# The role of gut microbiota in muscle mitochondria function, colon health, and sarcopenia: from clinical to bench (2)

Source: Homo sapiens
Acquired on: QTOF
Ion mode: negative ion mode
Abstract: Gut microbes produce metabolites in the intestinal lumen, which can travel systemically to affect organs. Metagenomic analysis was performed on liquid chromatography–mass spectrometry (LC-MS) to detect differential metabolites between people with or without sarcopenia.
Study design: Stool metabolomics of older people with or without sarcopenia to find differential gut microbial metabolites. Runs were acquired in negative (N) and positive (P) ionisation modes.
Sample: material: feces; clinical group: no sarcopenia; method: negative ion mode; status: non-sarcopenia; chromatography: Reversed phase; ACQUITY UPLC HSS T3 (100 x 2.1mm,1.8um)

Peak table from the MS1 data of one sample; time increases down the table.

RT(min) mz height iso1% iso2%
8.15 899.511 8.9e2 - -
8.15 378.248 7.0e2 - -
8.15 520.263 6.5e2 - -
8.15 496.220 6.4e2 - -
8.15 196.038 3.9e2 - -
8.15 501.257 3.7e2 - -
8.15 578.178 3.4e2 - -
8.15 400.232 3.3e2 - -
8.16 536.229 6.9e2 - -
8.16 558.210 3.3e2 - -
8.17 602.198 3.4e2 - -
8.19 259.816 3.4e2 - -
8.21 364.938 4.1e2 - -
8.21 270.974 2.7e2 - -
8.22 199.170 3.5e2 - -
8.23 101.002 3.5e2 - -
8.23 257.211 3.2e2 - -
8.23 359.222 3.1e2 - -
8.25 60.988 3.5e2 - -
8.26 473.287 9.5e2 - -
8.26 487.271 5.9e2 - -
8.26 555.222 3.9e2 - -
8.27 576.188 8.8e2 - -
8.27 531.201 5.6e2 - -
8.28 552.125 1.2e3 32 89
8.28 511.233 4.4e2 - -
8.28 884.517 4.0e2 - -
8.28 216.880 1.3e3 - -
8.28 218.876 9.0e2 - -
8.28 170.887 6.8e2 - -
8.28 516.148 6.0e2 - -
8.28 539.245 4.0e2 - -
8.28 523.361 2.7e2 - -
8.29 821.530 5.6e2 - -
8.29 143.868 5.0e2 - -
8.29 575.190 4.1e2 - -
8.29 505.277 4.1e2 - -
8.29 493.293 3.4e2 - -
8.29 191.858 3.1e2 - -
8.30 573.195 1.1e3 - -
8.30 216.854 5.3e2 - -
8.31 212.911 3.6e2 - -
8.31 500.913 3.0e2 - -
8.32 145.865 3.9e2 - -
8.32 850.607 7.0e2 85 -
8.32 515.303 6.3e2 - -
8.32 905.595 4.5e2 - -
8.32 101.925 4.1e2 - -
8.33 576.300 8.8e2 - -
8.33 490.197 8.0e2 - -
8.33 138.890 2.4e2 - -
8.34 534.266 9.6e2 - -
8.34 549.280 6.3e2 - -
8.34 351.230 4.2e2 - -
8.34 599.173 4.1e2 - -
8.35 435.329 1.2e3 - -
8.35 895.659 1.0e3 87 -
8.35 535.267 5.6e2 - -
8.35 494.294 5.5e2 - -
8.35 171.139 5.4e2 - -
8.35 474.246 2.8e2 - -
8.36 315.253 1.1e3 - -
8.36 132.900 1.1e3 - -
8.36 474.311 1.0e3 45 -
8.36 498.326 7.1e2 - -
8.36 597.176 4.5e2 - -
8.37 534.303 8.2e2 - -
8.37 378.248 5.0e2 - -
8.37 495.300 4.2e2 - -
8.37 576.252 3.5e2 - -
8.37 518.338 4.1e2 - -
8.40 499.916 3.8e2 - -
8.40 270.974 3.1e2 - -
8.41 495.368 7.2e2 - -
8.42 241.181 8.9e2 - -
8.42 255.821 5.0e2 - -
8.43 471.343 6.7e2 - -
8.43 159.939 3.8e2 - -
8.44 183.175 4.1e2 - -
8.44 221.843 3.4e2 - -
8.45 464.277 6.0e2 - -
8.45 383.327 5.2e2 - -
8.45 198.907 3.1e2 - -
8.45 204.971 2.9e2 - -
8.46 243.790 3.3e2 - -
8.47 219.845 4.5e2 - -
8.47 201.802 4.2e2 - -
8.47 222.952 9.2e2 - -
8.47 433.331 6.3e2 - -
8.47 211.000 3.1e2 - -
8.49 485.302 1.4e3 31 35
8.49 512.321 1.2e3 45 -
8.50 101.925 3.3e2 - -
8.51 549.278 4.6e2 - -
8.52 257.819 5.1e2 - -
8.52 269.212 3.8e2 - -
8.52 495.366 3.3e2 - -
8.52 284.931 4.3e2 - -
8.54 119.947 2.6e2 - -
8.55 102.924 3.2e2 - -
8.56 371.198 1.3e3 - -
8.57 170.887 4.2e2 - -
8.57 172.884 3.5e2 - -
8.58 201.025 6.2e2 - -
8.58 218.876 5.3e2 - -
8.58 210.949 4.0e2 - -
8.58 770.861 2.9e2 - -
8.59 216.880 6.5e2 - -
8.59 211.946 4.6e2 - -
8.60 245.895 1.2e3 - -
8.60 221.842 3.4e2 - -
8.60 216.854 3.2e2 - -
8.60 243.790 3.0e2 - -
8.62 225.926 9.2e2 - -
8.62 201.905 3.5e2 - -
8.62 415.280 1.1e3 - -
8.62 495.366 5.7e2 - -
8.62 192.958 4.9e2 - -
8.64 101.925 4.4e2 - -
8.64 195.933 4.3e2 - -
8.65 487.317 4.5e2 - -
8.66 514.337 1.1e3 - -
8.67 592.194 3.7e2 - -
8.67 927.541 5.8e2 - -
8.67 534.278 5.0e2 - -
8.68 550.243 5.7e2 - -
8.68 160.936 4.3e2 - -
8.69 510.235 5.5e2 - -
8.70 204.971 3.2e2 - -
8.71 114.949 3.5e2 - -
8.71 213.186 2.6e2 - -
8.73 241.793 5.0e2 - -
8.74 210.999 3.3e2 - -
8.75 471.346 5.6e2 - -
8.75 455.245 5.1e2 - -
8.77 554.344 6.5e2 - -
8.77 409.343 5.2e2 - -
8.77 515.303 3.5e2 - -
8.77 311.222 7.8e2 - -
8.77 367.157 4.9e2 - -
8.77 557.318 3.7e2 - -
8.77 257.819 3.3e2 - -
8.77 101.925 2.8e2 - -
8.79 471.323 2.9e2 - -
8.80 495.367 4.9e2 - -
8.81 478.292 1.0e3 29 -
8.81 170.887 4.0e2 - -
8.82 194.990 2.3e2 - -
8.82 255.821 3.7e2 - -
8.83 467.246 4.7e2 - -
8.83 143.991 2.9e2 - -
8.84 225.926 8.9e2 - -
8.85 983.990 3.5e2 - -
8.85 622.299 3.4e2 - -
8.85 270.974 2.7e2 - -
8.87 197.190 3.9e2 - -
8.87 154.944 3.3e2 - -
8.87 198.907 3.0e2 - -
8.88 373.274 4.5e2 - -
8.89 295.227 8.9e2 - -
8.89 197.906 7.9e2 - -
8.89 211.946 4.0e2 - -
8.89 119.947 3.3e2 - -
8.90 199.902 4.1e2 - -
8.91 210.950 4.3e2 - -
8.91 192.958 4.3e2 - -
8.91 101.925 3.3e2 - -
8.91 500.913 3.1e2 - -
8.92 243.791 3.5e2 - -
8.93 146.966 1.3e3 - -
8.93 258.215 2.5e2 - -
8.94 194.989 3.5e2 - -
8.96 82.954 3.3e2 - -
8.99 578.217 4.2e2 - -
9.00 200.173 2.7e2 - -
9.02 255.196 5.1e2 - -
9.03 233.155 4.0e2 - -
9.03 536.206 3.4e2 - -
9.05 210.999 2.9e2 - -
9.07 269.212 1.1e3 - -
9.07 500.912 3.8e2 - -
9.09 201.802 3.3e2 - -
9.10 333.219 9.6e2 - -
9.10 529.220 5.4e2 - -
9.11 566.218 3.3e2 - -
9.11 160.936 3.7e2 - -
9.13 411.265 7.5e2 - -
9.13 751.584 6.5e2 - -
9.13 460.267 4.3e2 - -
9.14 457.292 4.4e2 - -
9.15 79.946 3.0e2 - -
9.16 119.947 3.6e2 - -
9.16 101.002 5.1e2 - -
9.17 201.905 4.8e2 - -
9.17 226.977 3.8e2 - -
9.17 218.875 2.9e2 - -
9.18 141.017 1.0e3 - -
9.18 612.892 3.1e2 - -
9.19 770.860 3.7e2 - -
9.19 82.954 3.3e2 - -
9.21 253.794 3.1e2 - -
9.21 59.015 7.1e2 - -
9.26 333.219 6.2e2 - -
9.26 295.227 5.8e2 - -
9.26 398.212 3.9e2 - -
9.26 376.234 1.1e3 - -
9.26 103.977 8.0e2 - -
9.26 435.310 7.8e2 34 -
9.26 409.272 5.6e2 - -
9.26 436.290 4.2e2 - -
9.27 460.266 1.3e3 32 -
9.27 773.567 8.5e2 48 -
9.27 560.192 7.4e2 - -
9.28 557.200 3.5e2 - -
9.28 515.207 3.4e2 - -
9.29 457.292 7.0e2 - -
9.29 433.248 6.6e2 - -
9.29 138.890 4.2e2 - -
9.29 82.954 3.2e2 - -
9.30 983.989 2.9e2 - -
9.32 197.962 6.0e2 - -
9.34 247.170 7.1e2 - -
9.35 568.359 9.0e2 - -
9.35 626.273 5.0e2 - -
9.35 544.315 3.4e2 - -
9.36 571.334 8.7e2 - -
9.36 620.286 5.6e2 - -
9.36 138.019 3.3e2 - -
9.36 269.211 8.5e2 - -
9.38 500.912 3.7e2 - -
9.39 271.227 1.4e3 - -
9.39 562.222 4.0e2 - -
9.39 612.893 2.7e2 - -
9.40 197.906 3.0e2 - -
9.41 222.952 3.7e2 - -
9.43 373.274 8.9e2 - -
9.43 59.015 5.5e2 - -
9.45 351.253 1.3e3 - -
9.45 243.196 4.5e2 - -
9.45 225.926 4.4e2 - -
9.47 612.892 3.1e2 - -
9.49 201.906 5.7e2 - -
9.49 201.025 3.9e2 - -
9.50 295.227 7.9e2 - -
9.50 197.906 2.9e2 - -
9.50 249.962 2.6e2 - -
9.52 213.186 1.1e3 - -
9.52 211.170 6.9e2 - -
9.54 143.991 2.4e2 - -
9.55 101.002 4.4e2 - -
9.58 119.947 3.2e2 - -
9.60 138.019 2.8e2 - -
9.60 249.962 2.7e2 - -
9.60 297.151 2.9e2 - -
9.60 201.025 2.5e2 - -
9.62 612.893 3.7e2 - -
9.66 227.202 4.1e2 - -
9.66 255.791 3.9e2 - -
9.68 253.793 5.1e2 - -
9.70 234.819 1.1e3 - -
9.70 335.235 9.4e2 - -
9.74 199.850 5.6e2 - -
9.74 297.153 3.2e2 - -
9.75 442.189 8.9e2 - -
9.75 575.139 7.4e2 - -
9.75 515.206 6.7e2 - -
9.75 216.879 5.0e2 - -
9.75 214.859 3.8e2 - -
9.75 113.926 3.7e2 - -
9.75 464.183 3.3e2 - -
9.75 218.852 3.1e2 - -
9.75 405.260 7.8e2 - -
9.75 217.853 7.5e2 - -
9.75 342.264 6.3e2 - -
9.76 433.247 6.8e2 - -
9.76 457.291 5.0e2 - -
9.76 461.269 4.5e2 - -
9.77 311.168 3.4e2 - -
9.78 973.417 5.6e2 - -
9.80 387.229 6.2e2 - -
9.81 138.890 8.6e2 - -
9.82 462.096 5.6e2 - -
9.84 82.954 4.8e2 - -
9.84 162.914 4.2e2 - -
9.85 381.172 1.4e3 34 -
9.85 499.108 9.2e2 - -
9.85 721.430 6.0e2 - -
9.85 217.853 5.1e2 - -
9.85 445.170 4.2e2 - -
9.85 113.926 3.1e2 - -
9.85 599.523 1.4e3 39 -
9.85 821.355 1.4e3 67 -
9.85 357.216 1.2e3 - -
9.85 97.932 1.1e3 - -
9.85 439.175 8.3e2 - -
9.85 154.943 4.8e2 - -
9.85 359.215 4.2e2 - -
9.85 443.190 4.1e2 - -
9.85 637.479 2.9e2 - -
9.86 385.239 5.3e2 - -
9.86 83.931 4.6e2 - -
9.87 484.160 6.8e2 - -
9.87 460.100 5.5e2 - -
9.88 473.198 4.8e2 - -
9.90 153.868 1.1e3 - -
9.90 381.260 7.5e2 - -
9.91 209.949 3.3e2 - -
9.93 409.250 1.2e3 22 45
9.93 747.553 5.6e2 - -
9.94 458.250 6.0e2 - -
9.95 375.289 8.2e2 - -
9.95 201.906 5.8e2 - -
9.95 612.894 3.0e2 - -
9.96 255.790 4.9e2 - -
9.97 435.310 3.1e2 - -
9.99 389.268 4.0e2 - -
9.99 146.966 1.0e3 - -
9.99 59.015 3.4e2 - -
10.00 141.016 4.1e2 - -
10.00 101.002 3.4e2 - -
10.03 227.201 5.7e2 - -
10.05 265.147 1.4e3 - -
10.07 433.330 4.2e2 - -
10.08 249.963 3.3e2 - -
10.09 382.219 6.5e2 - -
10.09 333.219 1.2e3 - -
10.09 379.245 5.2e2 - -
10.09 174.966 2.9e2 - -
10.12 114.989 3.1e2 - -
10.14 980.011 4.0e2 - -
10.14 297.152 3.4e2 - -
10.15 271.227 1.0e3 - -
10.18 439.245 4.9e2 - -
10.19 256.845 2.9e2 - -
10.19 212.910 5.2e2 - -
10.20 251.201 1.1e3 - -
10.20 521.329 3.1e2 - -
10.21 375.275 4.7e2 - -
10.21 351.230 4.6e2 - -
10.22 248.902 3.3e2 - -
10.30 275.201 4.6e2 - -
10.30 521.328 2.7e2 - -
10.31 495.276 2.9e2 - -
10.34 174.967 3.2e2 - -
10.34 786.839 2.7e2 - -
10.37 114.989 3.6e2 - -
10.38 333.220 5.6e2 - -
10.38 256.845 3.4e2 - -
10.39 59.015 1.2e3 - -
10.39 403.284 4.7e2 - -
10.40 239.201 1.1e3 - -
10.40 138.890 4.2e2 - -
10.42 101.925 3.3e2 - -
10.45 96.959 2.6e2 - -
10.46 255.791 6.4e2 - -
10.48 253.793 9.7e2 - -
10.49 114.990 2.8e2 - -
10.53 227.201 1.3e3 - -
10.53 239.201 3.9e2 - -
10.53 217.853 3.0e2 - -
10.54 413.290 6.7e2 - -
10.54 391.243 4.5e2 - -
10.54 373.273 4.1e2 - -
10.55 389.245 1.3e3 - -
10.56 285.242 3.3e2 - -
10.56 160.938 2.7e2 - -
10.57 307.203 7.2e2 - -
10.57 334.222 6.9e2 - -
10.58 101.925 3.2e2 - -
10.58 225.221 4.1e2 - -
10.60 114.990 3.0e2 - -
10.65 768.861 4.8e2 - -
10.67 138.890 2.7e2 - -
10.68 481.297 2.7e2 - -
10.68 327.253 3.1e2 - -
10.70 101.925 2.9e2 - -
10.71 174.967 3.5e2 - -
10.72 955.968 4.1e2 - -
10.73 599.365 6.2e2 - -
10.73 114.989 3.5e2 - -
10.76 204.970 5.6e2 - -
10.78 455.351 9.9e2 32 -
10.78 654.306 2.8e2 - -
10.80 138.890 2.9e2 - -
10.83 253.217 4.7e2 - -
10.84 311.168 9.9e2 - -
10.88 155.865 8.1e2 - -
10.88 255.791 7.7e2 - -
10.89 153.868 9.9e2 - -
10.96 199.850 5.3e2 - -
10.98 650.865 5.2e2 - -
10.99 469.911 2.6e2 - -
11.00 114.990 3.8e2 - -
11.01 190.944 3.0e2 - -
11.02 481.297 5.2e2 - -
11.03 364.938 7.2e2 - -
11.03 162.914 7.7e2 - -
11.03 101.925 3.6e2 - -
11.05 365.245 1.1e3 - -
11.05 379.157 1.0e3 - -
